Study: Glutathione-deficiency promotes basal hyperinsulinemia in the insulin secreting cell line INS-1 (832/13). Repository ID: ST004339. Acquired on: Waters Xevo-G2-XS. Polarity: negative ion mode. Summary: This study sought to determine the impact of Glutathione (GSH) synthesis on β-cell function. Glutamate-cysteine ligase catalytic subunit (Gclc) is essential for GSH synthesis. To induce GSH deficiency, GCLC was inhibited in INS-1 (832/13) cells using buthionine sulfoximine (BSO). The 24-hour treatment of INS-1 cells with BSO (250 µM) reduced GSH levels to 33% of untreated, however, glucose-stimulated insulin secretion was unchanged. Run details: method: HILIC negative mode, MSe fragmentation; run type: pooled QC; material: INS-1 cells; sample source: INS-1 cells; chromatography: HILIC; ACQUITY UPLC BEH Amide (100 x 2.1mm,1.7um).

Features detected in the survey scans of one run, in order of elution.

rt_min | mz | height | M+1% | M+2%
6.27 | 99.007 | 2.8e3 | - | -
6.28 | 172.956 | 2.9e4 | - | -
6.28 | 116.034 | 1.7e4 | - | -
6.28 | 196.993 | 1.2e4 | - | -
6.28 | 192.086 | 4.3e3 | - | -
6.28 | 336.033 | 3.9e3 | - | -
6.28 | 540.193 | 3.6e3 | - | -
6.28 | 135.970 | 2.6e3 | - | -
6.28 | 174.954 | 2.5e3 | - | -
6.30 | 589.235 | 3.4e4 | - | -
6.30 | 520.218 | 1.9e4 | 11 | -
6.30 | 566.195 | 1.9e4 | - | -
6.30 | 628.331 | 1.0e4 | - | -
6.30 | 588.232 | 7.6e3 | - | -
6.30 | 119.016 | 3.5e3 | - | -
6.30 | 565.197 | 3.3e3 | - | -
6.30 | 202.107 | 2.4e3 | - | -
6.32 | 388.122 | 7.2e4 | - | -
6.32 | 498.214 | 5.8e4 | - | -
6.32 | 411.164 | 5.2e4 | - | -
6.32 | 398.151 | 5.0e4 | - | -
6.32 | 391.123 | 4.0e4 | - | -
6.32 | 414.137 | 2.8e4 | - | -
6.32 | 351.143 | 2.7e4 | - | -
6.32 | 390.120 | 2.1e4 | - | -
6.32 | 458.190 | 1.9e4 | - | -
6.32 | 387.118 | 1.8e4 | - | -
6.32 | 127.050 | 1.7e4 | - | -
6.32 | 508.218 | 1.6e4 | 12 | -
6.32 | 386.118 | 1.2e4 | - | -
6.32 | 302.060 | 8.2e3 | - | -
6.32 | 410.159 | 7.7e3 | - | -
6.32 | 620.240 | 6.4e3 | - | -
6.32 | 482.190 | 6.2e3 | - | -
6.32 | 229.082 | 5.9e3 | - | -
6.32 | 536.172 | 5.6e3 | - | -
6.32 | 478.161 | 4.4e3 | - | -
6.32 | 392.092 | 3.8e3 | - | -
6.32 | 518.205 | 3.4e3 | - | -
6.32 | 402.041 | 3.3e3 | - | -
6.32 | 292.140 | 2.8e3 | - | -
6.32 | 349.096 | 2.5e3 | - | -
6.32 | 453.160 | 2.4e3 | - | -
6.33 | 222.098 | 1.5e4 | - | -
6.33 | 301.072 | 7.8e3 | - | -
6.33 | 314.098 | 7.4e3 | - | -
6.33 | 434.142 | 7.4e3 | - | -
6.33 | 313.113 | 4.2e3 | - | -
6.33 | 109.038 | 2.6e3 | - | -
6.33 | 1054.520 | 2.3e3 | - | -
6.35 | 293.098 | 1.5e4 | - | -
6.35 | 324.091 | 1.1e4 | - | -
6.35 | 596.192 | 1.1e4 | - | -
6.35 | 247.093 | 5.4e3 | - | -
6.35 | 196.072 | 2.8e3 | - | -
6.37 | 280.105 | 6.6e4 | - | -
6.37 | 500.203 | 3.7e4 | - | -
6.37 | 281.106 | 3.6e4 | - | -
6.37 | 176.055 | 2.2e4 | - | -
6.37 | 435.123 | 1.7e4 | 32 | -
6.37 | 251.097 | 1.6e4 | - | -
6.37 | 241.083 | 1.5e4 | - | -
6.37 | 245.076 | 1.2e4 | - | -
6.37 | 259.093 | 1.2e4 | - | -
6.37 | 104.034 | 1.1e4 | - | -
6.37 | 324.095 | 9.8e3 | - | -
6.37 | 317.083 | 7.0e3 | - | -
6.37 | 528.077 | 6.7e3 | - | -
6.37 | 550.063 | 6.2e3 | - | -
6.37 | 406.122 | 6.2e3 | - | -
6.37 | 466.173 | 6.1e3 | - | -
6.37 | 198.057 | 4.7e3 | - | -
6.37 | 186.040 | 4.6e3 | - | -
6.37 | 239.084 | 4.4e3 | - | -
6.37 | 227.066 | 4.3e3 | - | -
6.37 | 504.188 | 4.0e3 | 41 | -
6.37 | 741.080 | 4.0e3 | - | -
6.37 | 164.071 | 3.9e3 | - | -
6.37 | 273.073 | 3.6e3 | - | -
6.37 | 248.076 | 3.4e3 | - | -
6.37 | 243.064 | 3.4e3 | - | -
6.37 | 595.217 | 3.2e3 | - | -
6.37 | 719.096 | 3.1e3 | - | -
6.37 | 342.121 | 2.8e3 | - | -
6.37 | 262.091 | 2.6e3 | - | -
6.37 | 332.112 | 2.6e3 | - | -
6.37 | 124.006 | 2.2e3 | - | -
6.39 | 563.257 | 7.3e4 | - | -
6.39 | 168.026 | 5.9e4 | - | -
6.39 | 151.061 | 3.8e4 | - | -
6.39 | 586.174 | 3.7e4 | 30 | -
6.39 | 290.089 | 3.6e4 | - | -
6.39 | 337.061 | 2.9e4 | - | -
6.39 | 144.066 | 2.3e4 | - | -
6.39 | 349.069 | 1.6e4 | - | -
6.39 | 359.045 | 1.6e4 | - | -
6.39 | 310.106 | 1.4e4 | - | -
6.39 | 304.060 | 1.1e4 | - | -
6.39 | 126.054 | 1.0e4 | - | -
6.39 | 200.056 | 1.0e4 | - | -
6.39 | 427.145 | 8.4e3 | - | -
6.39 | 325.185 | 8.0e3 | - | -
6.39 | 291.085 | 6.5e3 | - | -
6.39 | 150.058 | 6.4e3 | - | -
6.39 | 434.994 | 6.2e3 | 22 | 40
6.39 | 346.127 | 5.8e3 | - | -
6.39 | 228.048 | 5.6e3 | - | -
6.39 | 101.023 | 5.3e3 | - | -
6.39 | 106.068 | 5.3e3 | - | -
6.39 | 362.049 | 4.8e3 | - | -
6.39 | 339.199 | 3.9e3 | - | -
6.39 | 463.135 | 3.7e3 | - | -
6.39 | 326.123 | 3.2e3 | - | -
6.39 | 667.166 | 2.9e3 | - | -
6.39 | 235.077 | 2.6e3 | - | -
6.39 | 646.296 | 2.4e3 | - | -
6.39 | 84.044 | 2.4e3 | - | -
6.40 | 476.148 | 6.4e4 | 22 | -
6.40 | 545.213 | 4.3e4 | 20 | 11
6.40 | 637.219 | 3.8e4 | 27 | -
6.40 | 391.093 | 3.5e4 | - | -
6.40 | 143.081 | 2.2e4 | - | -
6.40 | 498.130 | 1.5e4 | - | -
6.40 | 318.060 | 6.7e3 | - | -
6.40 | 311.167 | 6.4e3 | - | -
6.40 | 286.061 | 6.0e3 | - | -
6.40 | 689.148 | 5.4e3 | - | -
6.40 | 624.213 | 5.0e3 | - | -
6.40 | 850.169 | 5.0e3 | - | -
6.40 | 112.040 | 4.9e3 | - | -
6.40 | 552.192 | 4.8e3 | - | -
6.40 | 1030.027 | 4.8e3 | 98 | -
6.40 | 432.992 | 4.4e3 | - | -
6.40 | 579.229 | 4.1e3 | - | -
6.40 | 431.993 | 3.9e3 | - | -
6.40 | 252.094 | 3.8e3 | - | -
6.40 | 610.209 | 3.6e3 | - | -
6.40 | 428.994 | 3.4e3 | - | -
6.40 | 880.172 | 3.1e3 | - | -
6.40 | 433.997 | 2.4e3 | - | -
6.42 | 305.099 | 8.5e3 | - | -
6.42 | 424.578 | 7.3e3 | - | -
6.42 | 495.164 | 4.8e3 | - | -
6.42 | 438.297 | 4.2e3 | - | -
6.42 | 516.194 | 3.9e3 | - | -
6.42 | 437.289 | 3.9e3 | - | -
6.42 | 623.215 | 3.4e3 | - | -
6.42 | 479.200 | 2.5e3 | - | -
6.42 | 321.128 | 2.4e3 | - | -
6.42 | 177.038 | 2.1e3 | - | -
6.42 | 422.219 | 2.1e3 | - | -
6.44 | 412.145 | 2.2e4 | - | -
6.44 | 162.030 | 6.5e3 | - | -
6.44 | 394.144 | 4.1e3 | - | -
6.44 | 431.145 | 3.0e3 | - | -
6.44 | 403.140 | 3.0e3 | - | -
6.44 | 423.220 | 2.8e3 | - | -
6.44 | 363.958 | 2.5e3 | - | -
6.44 | 360.956 | 2.2e3 | - | -
6.45 | 257.077 | 6.6e4 | - | -
6.45 | 448.113 | 3.7e4 | - | -
6.45 | 293.099 | 2.9e4 | - | -
6.45 | 784.151 | 2.3e4 | - | -
6.45 | 471.266 | 1.6e4 | 23 | -
6.45 | 462.132 | 1.1e4 | - | -
6.45 | 302.068 | 3.9e3 | - | -
6.45 | 215.072 | 3.6e3 | - | -
6.45 | 450.114 | 3.0e3 | - | -
6.47 | 114.018 | 4.3e4 | - | -
6.47 | 331.012 | 9.2e3 | - | -
6.47 | 306.076 | 9.2e3 | - | -
6.47 | 136.042 | 7.1e3 | - | -
6.47 | 685.019 | 2.1e3 | - | -
6.49 | 136.963 | 3.3e4 | - | -
6.49 | 539.112 | 2.2e4 | - | -
6.49 | 323.108 | 1.1e4 | - | -
6.49 | 191.019 | 9.3e3 | - | -
6.49 | 154.011 | 8.7e3 | - | -
6.49 | 320.986 | 6.7e3 | - | -
6.49 | 784.435 | 5.2e3 | - | -
6.49 | 508.013 | 3.6e3 | - | -
6.49 | 983.498 | 3.0e3 | 52 | -
6.49 | 486.026 | 2.8e3 | - | -
6.49 | 663.032 | 2.2e3 | - | -
6.51 | 364.119 | 3.4e4 | 16 | 8
6.51 | 676.266 | 1.7e4 | - | -
6.51 | 248.973 | 1.3e4 | - | -
6.51 | 160.024 | 5.3e3 | - | -
6.51 | 299.068 | 4.5e3 | - | -
6.51 | 198.041 | 2.9e3 | - | -
6.51 | 216.052 | 2.6e3 | - | -
6.51 | 537.212 | 2.4e3 | - | -
6.52 | 406.115 | 1.9e4 | - | -
6.52 | 314.963 | 1.8e4 | - | -
6.52 | 449.122 | 1.3e4 | - | -
6.52 | 435.172 | 1.1e4 | - | -
6.52 | 286.068 | 7.8e3 | - | -
6.52 | 420.131 | 4.5e3 | - | -
6.52 | 320.079 | 2.2e3 | - | -
6.55 | 478.201 | 2.8e4 | - | -
